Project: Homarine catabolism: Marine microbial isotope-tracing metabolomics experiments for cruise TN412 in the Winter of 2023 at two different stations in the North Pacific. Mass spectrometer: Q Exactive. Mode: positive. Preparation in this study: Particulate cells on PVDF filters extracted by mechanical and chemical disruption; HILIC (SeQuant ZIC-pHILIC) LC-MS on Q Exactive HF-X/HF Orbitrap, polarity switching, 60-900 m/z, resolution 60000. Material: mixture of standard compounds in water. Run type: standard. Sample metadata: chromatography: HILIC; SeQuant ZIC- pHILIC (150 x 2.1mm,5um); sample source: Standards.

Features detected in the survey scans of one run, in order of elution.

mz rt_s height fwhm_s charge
112.421 127 5.0e4 7 -
555.307 127 4.8e4 19 -
474.201 127 3.7e4 55 -
335.978 127 2.7e4 9 -
355.935 127 2.6e4 12 -
65.027 127 3.0e4 10 -
352.072 127 2.6e4 23 -
195.123 128 1.2e5 8 -
85.077 129 2.1e5 4 -
102.067 129 1.5e5 7 -
89.071 129 9.1e4 4 -
151.097 129 7.6e4 5 -
126.066 129 6.2e4 6 -
110.060 129 5.2e4 7 -
91.042 130 2.5e4 60 -
138.091 131 3.9e4 8 -
181.026 132 5.4e4 5 -
217.089 134 2.9e4 14 -
77.039 135 3.2e4 17 -
243.088 136 1.4e5 6 -
290.124 136 8.2e4 5 -
308.134 136 7.3e4 6 -
315.301 136 5.6e4 21 -
211.108 136 3.5e4 7 -
152.071 136 3.4e4 6 -
155.107 136 3.4e4 8 -
265.070 136 3.4e4 4 -
124.076 136 2.8e4 13 -
306.181 136 2.6e4 6 -
155.118 136 2.6e4 6 -
318.119 137 2.3e5 5 -
381.187 137 1.1e5 5 -
261.121 137 1.0e5 4 -
168.123 137 8.7e4 4 -
230.248 137 6.8e4 20 -
256.165 137 5.4e4 25 -
126.103 138 2.3e5 6 -
111.056 138 2.3e5 4 -
148.087 138 2.2e5 5 -
100.051 138 2.2e5 6 -
